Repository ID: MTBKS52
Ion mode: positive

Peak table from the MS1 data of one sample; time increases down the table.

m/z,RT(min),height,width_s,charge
300.882,18.01,2.1e1,4,-
134.475,18.01,1.5e1,11,-
543.675,18.01,9.2e0,5,-
185.959,18.02,3.8e1,4,-
210.922,18.02,3.4e1,9,-
125.473,18.02,1.8e1,5,-
131.935,18.02,1.7e1,3,-
415.732,18.02,1.5e1,4,-
628.575,18.02,7.1e0,3,-
385.804,18.03,2.4e1,6,-
140.958,18.03,2.0e1,5,-
140.996,18.03,1.2e1,3,-
578.619,18.03,1.2e1,3,-
503.711,18.03,1.1e1,5,-
131.975,18.04,2.6e1,8,-
223.913,18.04,2.2e1,7,-
350.858,18.04,2.0e1,5,-
100.016,18.04,7.1e0,5,-
171.996,18.05,5.8e1,5,-
185.962,18.05,3.6e1,5,-
165.450,18.05,3.3e1,6,-
453.765,18.05,2.1e1,10,-
276.885,18.05,2.0e1,8,-
136.468,18.05,1.4e1,2,-
203.401,18.05,6.1e0,7,-
310.838,18.05,4.2e1,16,-
146.976,18.05,2.0e1,7,-
102.018,18.05,1.9e1,6,-
133.975,18.05,1.7e1,6,-
334.859,18.06,5.4e1,5,-
285.892,18.06,1.5e1,5,-
127.457,18.06,1.2e1,10,-
285.881,18.07,1.1e1,6,-
206.426,18.07,1.0e1,4,-
115.968,18.08,3.7e1,9,-
185.917,18.08,2.5e1,5,-
239.876,18.08,7.1e0,5,-
410.751,18.09,2.5e1,17,-
158.004,18.09,2.1e1,3,-
412.743,18.10,1.4e1,5,-
451.777,18.11,1.5e1,8,-
100.013,18.11,6.7e0,5,-
112.961,18.11,4.3e1,8,-
195.927,18.11,1.1e1,6,-
457.733,18.11,1.0e1,4,-
103.966,18.11,1.0e1,5,-
112.020,18.12,2.2e1,9,-
176.979,18.12,1.0e1,3,-
586.575,18.12,6.5e0,4,-
145.934,18.13,4.3e1,7,-
125.474,18.13,1.3e1,4,-
480.686,18.13,1.0e1,3,-
525.699,18.13,9.2e0,3,-
166.452,18.13,9.1e0,6,-
263.863,18.14,2.5e1,6,-
318.788,18.14,1.6e1,7,-
334.853,18.15,4.7e1,3,-
408.762,18.15,3.7e1,6,-
385.791,18.15,1.2e1,4,-
127.968,18.15,8.1e0,7,-
100.018,18.15,7.4e0,5,-
105.965,18.15,7.4e0,4,-
293.838,18.16,4.5e1,11,-
165.450,18.16,3.5e1,7,-
256.878,18.16,2.2e1,4,-
110.523,18.16,1.2e1,2,-
248.856,18.16,1.2e1,3,-
130.014,18.16,1.2e1,6,-
259.884,18.17,2.9e1,6,-
275.882,18.17,2.3e1,7,-
144.934,18.17,1.3e1,4,-
509.676,18.17,1.2e1,4,-
398.735,18.17,1.0e1,4,-
171.995,18.18,2.9e1,5,-
318.781,18.18,2.2e1,5,-
103.960,18.18,7.1e0,5,-
363.779,18.19,3.5e1,7,-
414.733,18.19,3.4e1,4,-
117.962,18.19,1.6e1,7,-
334.858,18.20,3.2e1,6,-
311.840,18.20,1.4e1,5,-
146.978,18.20,1.2e1,2,-
143.962,18.21,4.3e1,4,-
131.938,18.21,1.4e1,10,-
101.967,18.21,8.1e0,7,-
276.890,18.22,2.1e1,6,-
218.862,18.22,1.7e1,5,-
193.921,18.22,5.6e1,17,-
291.857,18.22,1.7e1,5,-
180.982,18.22,8.1e0,5,-
101.512,18.22,6.2e0,3,-
263.864,18.23,3.3e1,3,-
414.723,18.23,2.1e1,14,-
217.858,18.23,1.3e1,5,-
415.732,18.25,1.7e1,4,-
210.922,18.25,1.1e1,5,-
100.015,18.25,8.1e0,5,-
304.880,18.26,1.7e1,5,-
149.954,18.26,1.3e1,9,-
398.715,18.26,7.1e0,5,-
171.990,18.27,1.1e1,4,-
154.986,18.27,5.0e1,7,-
115.972,18.27,3.3e1,15,-
140.957,18.27,1.4e1,5,-
108.968,18.27,1.0e1,4,-
306.854,18.27,8.3e0,4,-
293.837,18.29,3.0e1,8,-
112.961,18.30,2.3e1,11,-
169.979,18.31,7.1e0,6,-
158.004,18.33,2.1e1,5,-
276.895,18.33,1.8e1,4,-
247.859,18.33,1.1e1,4,-
117.939,18.34,3.3e1,12,-
143.965,18.35,4.5e1,3,-
114.968,18.35,3.5e1,6,-
105.970,18.35,8.0e0,5,-
236.941,18.36,1.3e1,9,-
336.850,18.36,9.1e0,5,-
111.973,18.37,3.1e1,5,-
453.762,18.37,1.2e1,3,-
111.023,18.38,2.1e1,9,-
363.778,18.39,1.9e1,4,-
100.934,18.39,1.6e1,2,-
256.878,18.40,1.5e1,5,-
139.969,18.41,4.7e1,7,-
165.449,18.41,7.6e0,5,-
143.961,18.42,4.0e1,6,-
100.940,18.43,1.2e1,5,-
110.021,18.43,1.2e1,5,-
130.012,18.43,1.0e1,5,-
131.932,18.43,7.1e0,5,-
206.925,18.43,7.1e0,4,-
156.968,18.44,1.4e1,6,-
145.959,18.44,1.7e1,4,-
276.890,18.46,1.1e1,4,-
118.948,18.48,5.4e1,2,-
158.006,18.48,1.8e1,6,-
135.949,18.50,1.9e1,8,-
131.972,18.51,7.8e0,4,-
159.966,18.52,2.8e1,3,-
137.964,18.52,1.1e1,5,-
163.944,18.52,1.0e1,8,-
117.940,18.53,3.8e1,7,-
140.956,18.54,8.1e0,6,-
100.938,18.55,2.0e1,19,-
143.962,18.55,4.8e1,11,-
338.834,18.55,1.7e1,5,-
184.987,18.55,1.1e1,6,-
141.009,18.55,8.1e0,4,-
414.725,18.58,1.2e1,4,-
303.879,18.58,1.0e1,4,-
262.850,18.59,9.1e0,4,-
258.875,18.60,4.6e1,4,-
408.765,18.60,2.0e1,4,-
112.962,18.60,1.5e1,7,-
234.928,18.60,9.1e0,5,-
105.959,18.60,8.1e0,4,-
408.760,18.61,1.6e1,5,-
287.881,18.61,1.5e1,3,-
142.966,18.62,3.7e1,7,-
208.945,18.62,6.1e0,5,-
107.958,18.63,1.9e1,17,-
159.970,18.64,2.3e1,12,-
139.969,18.65,3.8e1,17,-
246.857,18.65,3.0e1,3,-
135.948,18.65,2.9e1,14,-
163.940,18.65,1.5e1,8,-
128.953,18.67,5.1e1,6,-
186.957,18.69,2.7e1,4,-
453.762,18.69,8.1e0,5,-
184.982,18.70,1.4e1,5,-
414.724,18.70,1.3e1,4,-
195.908,18.70,6.1e0,3,-
107.955,18.71,1.8e1,11,-
130.015,18.71,7.6e0,4,-
140.964,18.72,9.9e0,5,-
128.957,18.73,4.6e1,9,-
262.861,18.73,1.0e1,4,-
145.930,18.75,3.3e1,8,-
146.940,18.75,2.9e1,8,-
193.916,18.75,1.4e1,7,-
142.965,18.77,3.2e1,12,-
143.963,18.79,4.9e1,7,-
117.938,18.79,3.7e1,6,-
112.961,18.79,1.1e1,4,-
338.826,18.79,8.1e0,4,-
149.956,18.80,6.4e0,5,-
246.862,18.81,2.3e1,4,-
100.938,18.81,2.0e1,8,-
115.972,18.81,8.1e0,3,-
156.966,18.81,8.1e0,3,-
101.969,18.81,6.2e0,4,-
158.010,18.82,1.0e1,6,-
111.974,18.82,9.1e0,3,-
116.952,18.82,7.1e0,7,-
102.019,18.84,9.1e0,7,-
276.898,18.84,7.1e0,3,-
236.937,18.85,1.2e1,3,-
146.939,18.86,2.4e1,6,-
140.962,18.87,7.1e0,6,-
105.966,18.87,7.1e0,3,-
186.956,18.88,2.6e1,2,-
114.968,18.88,1.9e1,16,-
145.937,18.90,4.3e1,5,-
111.978,18.90,1.6e1,4,-
135.952,18.91,3.0e1,13,-
112.961,18.91,1.0e1,3,-
126.966,18.91,8.7e0,4,-
159.967,18.92,1.9e1,4,-
140.996,18.92,1.0e1,3,-
128.955,18.93,4.1e1,13,-
338.837,18.93,7.1e0,4,-
259.877,18.94,7.2e0,4,-
117.939,18.95,4.5e1,18,-
107.000,18.95,8.0e0,4,-
112.963,19.00,8.3e0,3,-
145.931,19.02,3.5e1,12,-
195.910,19.02,8.1e0,6,-
117.941,19.04,4.4e1,17,-
135.948,19.04,3.0e1,14,-
182.966,19.04,1.8e1,3,-
100.939,19.04,1.7e1,6,-
241.883,19.04,1.3e1,5,-
106.998,19.04,9.2e0,11,-
107.956,19.05,2.2e1,21,-
154.968,19.11,8.4e0,7,-
156.966,19.11,7.7e0,10,-
118.945,19.12,5.1e1,8,-
146.945,19.12,3.0e1,5,-
159.966,19.12,1.4e1,3,-
128.959,19.14,4.3e1,5,-
114.972,19.14,1.3e1,4,-
258.875,19.16,1.7e1,7,-
159.972,19.17,1.3e1,4,-
115.967,19.18,6.1e0,4,-
163.939,19.19,1.5e1,6,-
107.961,19.20,1.9e1,7,-
146.939,19.21,2.0e1,3,-
241.882,19.21,8.1e0,5,-
117.937,19.22,3.3e1,4,-
100.938,19.23,1.9e1,6,-
112.959,19.24,1.0e1,7,-
135.949,19.25,3.4e1,9,-
143.964,19.28,3.5e1,8,-
142.964,19.28,1.7e1,3,-
112.966,19.31,8.1e0,4,-
151.952,19.31,8.1e0,6,-
116.956,19.31,7.7e0,4,-
114.972,19.32,1.2e1,5,-
130.970,19.35,3.9e1,15,-
139.966,19.35,2.0e1,10,-
146.942,19.36,2.3e1,6,-
139.028,19.36,6.4e0,6,-
235.878,19.36,6.1e0,3,-
163.942,19.37,1.6e1,10,-
195.914,19.37,8.1e0,5,-
140.968,19.37,6.9e0,5,-
149.951,19.38,9.1e0,5,-
408.767,19.38,8.1e0,4,-
107.000,19.41,1.4e1,3,-
114.968,19.41,1.2e1,6,-
182.978,19.41,9.1e0,5,-
107.953,19.42,1.4e1,6,-
258.877,19.43,1.9e1,5,-
146.937,19.43,1.8e1,4,-
142.962,19.44,1.3e1,4,-
106.994,19.46,8.1e0,5,-
